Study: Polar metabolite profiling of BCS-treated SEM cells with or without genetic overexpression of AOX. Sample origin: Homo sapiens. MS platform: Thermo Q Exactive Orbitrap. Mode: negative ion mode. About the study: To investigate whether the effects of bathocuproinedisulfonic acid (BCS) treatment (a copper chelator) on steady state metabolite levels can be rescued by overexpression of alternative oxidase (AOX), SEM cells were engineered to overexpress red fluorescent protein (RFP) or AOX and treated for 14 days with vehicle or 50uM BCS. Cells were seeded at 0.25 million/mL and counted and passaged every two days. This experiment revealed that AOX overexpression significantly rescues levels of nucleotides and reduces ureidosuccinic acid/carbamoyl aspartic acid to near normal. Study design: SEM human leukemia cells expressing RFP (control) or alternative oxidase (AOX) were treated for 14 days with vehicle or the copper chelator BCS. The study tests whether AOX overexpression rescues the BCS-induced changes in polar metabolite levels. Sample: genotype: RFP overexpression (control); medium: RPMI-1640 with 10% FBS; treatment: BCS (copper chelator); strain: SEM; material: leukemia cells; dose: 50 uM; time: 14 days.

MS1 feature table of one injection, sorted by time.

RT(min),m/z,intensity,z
8.73,215.056,8.7e4,-
8.73,191.010,8.4e4,-
8.73,100.004,7.9e4,-
8.73,241.217,7.6e4,-
8.73,336.062,7.4e4,-
8.73,235.170,7.4e4,-
8.73,375.078,7.0e4,-
8.73,394.067,6.6e4,-
8.73,173.045,6.5e4,-
8.73,363.073,6.2e4,-
8.75,563.949,1.2e6,1
8.75,357.068,4.8e5,-
8.75,281.470,1.5e5,-
8.75,349.014,1.4e5,-
8.75,309.102,1.2e5,-
8.75,500.125,1.2e5,-
8.75,317.049,9.5e4,-
8.75,130.051,9.4e5,-
8.75,338.078,8.7e5,-
8.75,93.034,1.8e5,-
8.75,281.248,1.0e5,-
8.75,125.024,1.0e5,-
8.75,311.062,9.8e4,-
8.75,187.022,8.2e4,-
8.75,379.050,7.7e4,-
8.75,135.045,7.2e4,-
8.75,274.971,7.1e4,-
8.75,348.029,7.1e4,-
8.75,141.092,6.9e4,-
8.75,397.060,6.2e4,-
8.78,80.965,6.3e5,-
8.78,203.020,2.1e5,-
8.78,129.056,1.8e5,-
8.78,197.978,1.3e5,-
8.78,256.996,1.1e5,-
8.78,121.012,1.0e5,-
8.78,399.042,9.4e4,-
8.78,111.020,8.5e4,-
8.78,219.015,7.9e4,-
8.78,277.974,6.5e4,-
8.80,255.992,9.1e5,-
8.80,163.073,8.7e5,-
8.80,212.002,5.2e5,-
8.80,154.062,4.9e5,-
8.80,155.000,3.9e5,-
8.80,138.015,3.5e5,-
8.80,430.009,3.0e5,1
8.80,353.054,2.7e5,-
8.80,170.008,2.4e5,-
8.80,101.061,2.4e5,-
8.80,110.025,2.2e5,-
8.80,135.032,9.5e4,-
8.80,127.076,9.4e4,-
8.80,165.002,7.7e4,-
8.80,333.077,7.6e4,-
8.80,399.023,6.5e4,-
8.80,346.993,6.3e4,-
8.82,382.080,5.2e5,-
8.82,448.019,3.8e5,1
8.82,347.026,2.9e5,-
8.82,321.046,1.8e5,-
8.82,309.063,1.3e5,-
8.82,458.902,7.4e4,-
8.82,512.991,6.5e4,-
8.83,112.988,1.1e6,1
8.83,364.056,8.0e5,-
8.83,382.067,4.6e5,-
8.83,419.068,3.1e5,-
8.83,87.045,3.0e5,-
8.83,265.056,2.1e5,1
8.83,227.202,2.1e5,-
8.83,409.062,2.0e5,1
8.83,381.084,1.7e5,-
8.83,137.007,1.5e5,-
8.83,122.991,1.5e5,-
8.83,402.014,9.7e4,-
8.83,353.089,7.2e4,-
8.83,131.071,6.4e4,-
8.85,545.080,6.5e4,1
8.85,401.057,8.2e5,-
8.85,334.076,6.4e5,-
8.85,272.089,4.4e5,-
8.85,435.078,1.6e5,1
8.85,130.998,1.4e5,-
8.85,187.098,1.2e5,-
8.85,249.149,1.2e5,-
8.85,254.015,9.7e4,-
8.85,131.054,8.2e4,-
8.85,163.113,7.0e4,-
8.85,179.056,6.8e4,-
8.85,242.176,6.6e4,-
8.87,407.063,5.1e5,-
8.88,364.991,6.5e5,1
8.88,257.981,5.7e5,1
8.88,425.086,5.5e5,1
8.88,426.070,4.6e5,-
8.88,380.064,4.4e5,-
8.88,427.054,4.1e5,-
8.88,165.019,3.4e5,-
8.88,335.043,2.7e5,-
8.88,245.030,2.4e5,-
8.88,424.089,1.8e5,-
8.88,159.066,1.3e5,-
8.88,118.014,1.2e5,-
8.88,144.030,1.0e5,-
8.88,216.032,9.8e4,-
8.88,213.186,8.8e4,-
8.88,173.082,8.5e4,-
8.88,362.054,8.4e4,-
8.88,242.080,8.3e4,-
8.88,275.092,7.2e4,-
8.88,274.000,7.1e4,-
8.88,379.033,6.5e4,-
8.90,88.040,8.3e5,-
8.90,392.036,4.4e5,-
8.90,92.047,3.2e5,-
8.90,115.040,2.7e5,-
8.90,256.095,1.8e5,-
8.90,143.071,1.7e5,-
8.90,151.994,1.1e5,-
8.90,191.027,9.0e4,-
8.90,292.072,8.3e4,-
8.90,74.025,7.0e4,-
8.90,448.122,6.7e4,-
8.93,119.035,1.3e6,-
8.93,192.023,1.2e6,1
8.93,157.123,9.9e5,-
8.93,143.108,8.1e5,-
8.93,121.029,8.1e5,-
8.93,439.148,8.1e5,1
8.93,349.059,6.7e5,-
8.93,171.006,6.3e5,-
8.93,199.170,4.4e5,-
8.93,318.096,3.7e5,1
8.93,151.040,2.5e5,-
8.93,207.015,1.8e5,-
8.93,348.062,1.8e5,-
8.93,185.082,1.4e5,-
8.93,432.024,1.3e5,-
8.93,264.160,1.3e5,-
8.93,321.014,1.1e5,-
8.93,506.096,9.7e4,-
8.93,327.034,9.4e4,-
8.93,298.047,8.1e4,-
8.93,471.026,8.0e4,-
8.93,405.048,7.9e4,-
8.93,347.044,7.4e4,-
8.95,278.999,1.9e5,-
8.95,389.034,1.5e5,-
8.95,365.036,1.1e6,1
8.95,71.014,7.9e5,-
8.95,383.986,7.1e5,1
8.95,386.066,6.6e5,-
8.95,218.031,5.3e5,-
8.95,607.938,4.7e5,-
8.95,381.969,3.7e5,-
8.95,210.034,2.3e5,-
8.95,116.983,1.9e5,-
8.95,615.183,1.6e5,1
8.95,339.057,1.5e5,-
8.95,389.053,1.5e5,-
8.95,665.122,1.2e5,-
8.95,366.067,1.0e5,-
8.95,372.033,9.5e4,-
8.95,409.009,9.3e4,-
8.95,441.179,8.9e4,-
8.95,361.022,8.8e4,-
8.95,299.044,8.8e4,-
8.95,478.068,7.9e4,-
8.95,538.028,7.1e4,-
8.97,560.019,9.7e4,-
8.98,392.052,5.5e5,-
8.98,201.021,5.3e5,-
8.98,148.033,4.8e5,-
8.98,437.020,4.3e5,-
8.98,357.027,4.2e5,-
8.98,290.990,4.2e5,-
8.98,171.139,4.1e5,-
8.98,432.128,3.6e5,-
8.98,377.042,2.2e5,-
8.98,303.465,2.2e5,-
8.98,233.030,1.7e5,-
8.99,664.119,4.5e5,-
8.99,608.160,2.0e5,1
8.99,608.942,9.7e4,1
8.99,501.216,9.7e4,-
8.99,381.110,8.8e4,-
8.99,536.077,6.7e4,-
9.00,390.036,1.3e6,-
9.00,220.179,5.4e5,-
9.00,126.003,4.9e5,-
9.00,249.022,4.0e5,-
9.00,233.155,3.1e5,-
9.00,277.144,2.4e5,-
9.02,354.996,8.1e4,-
9.02,271.004,1.0e6,-
9.02,322.021,8.1e5,-
9.02,364.991,5.6e5,-
9.02,456.086,4.9e5,1
9.02,333.067,3.0e5,-
9.02,433.131,3.0e5,-
9.04,499.050,9.6e4,-
9.04,358.996,9.1e4,-
9.05,353.993,1.0e6,-
9.05,73.029,9.8e5,-
9.05,117.008,6.5e5,-
9.05,277.943,3.6e5,-
9.07,386.113,9.5e4,-
9.07,489.068,8.9e4,-
9.07,229.976,1.2e6,-
9.07,174.733,1.1e6,-
9.07,354.064,5.0e5,-
9.07,256.236,4.3e5,-
9.09,351.103,2.3e5,-
9.09,487.201,1.0e5,-
9.09,506.038,6.9e4,-
9.12,361.047,1.2e6,-
9.12,393.013,1.1e6,1
9.12,559.020,3.9e5,-
9.15,175.315,1.2e6,-
9.15,88.012,7.0e5,-
9.15,143.107,6.1e5,-
9.15,392.064,5.5e5,-
9.17,351.093,1.6e5,-
9.17,471.069,6.3e4,-
9.17,454.157,4.0e5,1
9.17,425.086,3.4e5,-
9.17,523.091,3.2e5,-
9.17,371.066,3.1e5,-
9.19,351.012,2.5e5,1
9.19,351.022,1.8e5,-
9.19,358.996,9.6e4,-
9.20,522.087,1.0e6,-
9.20,157.014,7.0e5,-
9.20,234.991,6.6e5,-
9.20,436.024,3.1e5,-
9.22,131.035,1.3e6,-
9.22,346.056,1.0e6,-
9.22,543.060,4.8e5,1
9.22,362.037,3.2e5,-
9.22,383.977,3.2e5,-
9.25,389.013,8.2e5,-
9.25,176.090,8.2e5,-
9.25,128.007,4.0e5,-
9.27,83.014,1.4e6,-
9.27,174.995,1.1e6,-
9.27,350.049,5.1e5,-
9.27,565.037,3.9e5,-
9.29,390.036,7.3e5,-
9.32,88.004,4.3e5,-
9.32,390.015,2.8e5,-
9.34,534.958,9.2e4,1
9.34,838.140,9.8e5,-
9.34,535.074,6.6e5,-
9.34,392.036,4.4e5,-
9.36,549.057,6.1e5,1
9.37,131.046,7.1e5,-
9.37,662.102,4.3e5,-
9.37,419.009,3.2e5,-
9.37,540.052,2.8e5,-
9.37,533.057,2.4e5,-
9.37,382.984,2.2e5,-
9.39,557.059,8.1e4,-
9.39,534.078,7.2e4,-
9.39,379.069,6.7e4,-
9.39,381.026,6.6e4,-
9.39,571.054,3.8e5,-
9.39,333.068,1.9e5,-
9.39,577.032,1.6e5,-
9.41,551.069,1.3e5,-
9.41,359.090,1.0e5,-
9.41,438.022,8.0e4,1
9.41,542.064,7.1e4,-
9.42,570.998,1.4e6,1
9.42,364.991,1.1e6,-
9.42,259.984,5.9e5,-
9.42,323.062,2.5e5,-
9.42,426.937,2.5e5,-
9.42,377.042,2.3e5,-
9.42,350.975,2.3e5,-
9.42,275.013,2.0e5,-
9.42,276.987,1.9e5,-
9.42,321.046,1.8e5,-
9.42,362.993,1.6e5,-
9.42,339.057,1.5e5,-
9.44,175.083,1.1e6,-
9.44,201.021,4.8e5,-
9.44,161.046,4.6e5,-
9.44,197.006,3.8e5,-
9.44,230.980,3.4e5,1
9.44,389.034,2.2e5,-
9.44,339.959,2.2e5,-
9.44,231.972,2.1e5,-
9.44,95.014,1.8e5,-
9.44,529.084,1.1e5,-
9.47,75.009,8.7e5,-
9.47,119.035,7.7e5,-
9.47,277.056,3.8e5,-
9.47,409.008,1.9e5,1
9.47,387.067,1.7e5,-
9.47,102.020,1.3e5,-
9.47,306.008,1.0e5,-
9.47,390.997,9.4e4,-
9.47,349.059,9.1e4,-
9.47,427.991,8.6e4,-
9.47,452.029,8.3e4,-
9.47,336.020,8.1e4,-
9.47,249.170,7.9e4,-
9.47,461.074,7.7e4,-
9.47,569.081,7.2e4,-
9.47,245.039,7.2e4,-
9.47,231.062,7.1e4,-
9.49,392.052,8.1e5,-
9.49,398.996,1.0e5,-
9.49,402.048,6.3e4,-
9.49,364.991,1.3e6,1
9.49,570.998,8.4e5,1
9.49,408.059,7.3e5,-
9.49,188.056,6.5e5,-
9.49,185.986,5.2e5,-
9.49,310.022,4.3e5,-
9.49,127.999,4.1e5,-
9.49,262.018,3.2e5,-
9.49,390.048,3.2e5,-
9.49,426.937,2.9e5,1
9.49,223.028,2.6e5,-
9.49,575.033,2.2e5,-
9.49,260.992,2.1e5,-
9.49,595.012,1.8e5,-
9.49,347.043,1.8e5,-
9.49,166.014,1.8e5,-
9.49,327.034,1.8e5,-
9.49,628.987,1.7e5,-
9.49,276.987,1.7e5,-
9.49,167.005,1.5e5,-
9.49,625.951,1.5e5,-
9.49,311.014,1.5e5,-
9.49,541.021,1.3e5,-
9.49,319.048,1.2e5,-
9.49,581.017,1.1e5,1
9.49,297.882,1.1e5,-
9.49,418.980,9.3e4,-
9.49,354.012,7.6e4,-
9.49,587.049,7.1e4,-
9.49,321.001,6.8e4,-
9.49,505.063,6.5e4,-
9.49,322.980,6.4e4,-
9.49,539.024,6.3e4,-
9.49,86.025,6.3e4,-
9.49,567.032,6.2e4,-
9.52,218.031,8.2e5,-
9.52,128.035,8.1e5,-
9.52,83.014,6.5e5,-
9.52,627.985,5.8e5,-
9.52,353.009,4.3e5,-
9.52,139.023,3.5e5,-
9.52,795.008,3.4e5,1
9.52,349.041,2.9e5,-
9.52,407.064,2.6e5,-
9.52,361.022,2.3e5,-
9.52,278.998,2.1e5,-
9.52,460.960,2.1e5,-
9.52,471.025,1.6e5,1
9.52,729.080,1.4e5,-
9.52,116.983,1.4e5,-
9.52,422.003,1.2e5,-
9.52,148.994,1.2e5,-
9.52,394.063,1.2e5,-
9.52,453.014,1.1e5,-
9.52,432.976,9.6e4,-
9.52,360.026,8.8e4,-
9.52,111.020,8.6e4,-
9.52,291.008,8.0e4,-
9.52,243.062,7.8e4,-
9.52,317.032,7.3e4,-
9.52,424.043,6.9e4,-
9.52,562.056,6.7e4,-
9.54,589.026,5.7e5,1
9.54,605.020,6.9e4,-
9.54,75.009,1.0e6,-
9.54,257.981,9.0e5,-
9.54,191.011,1.4e5,-
9.54,407.044,1.3e5,-
9.54,116.035,1.1e5,-
9.54,146.018,1.1e5,-
9.54,213.186,1.0e5,-
9.54,409.063,1.0e5,-
9.54,350.975,8.2e4,-
9.54,135.045,7.6e4,-
9.54,113.036,7.5e4,-
9.54,399.078,7.5e4,-
9.54,683.135,6.2e4,-
9.57,165.019,3.7e5,-
9.57,174.961,2.9e5,-
9.57,682.132,2.3e5,-
9.57,197.977,1.7e5,-
9.57,335.079,8.7e4,-
9.57,406.033,7.6e4,-
9.57,278.002,6.5e4,-
9.59,104.035,5.1e5,-
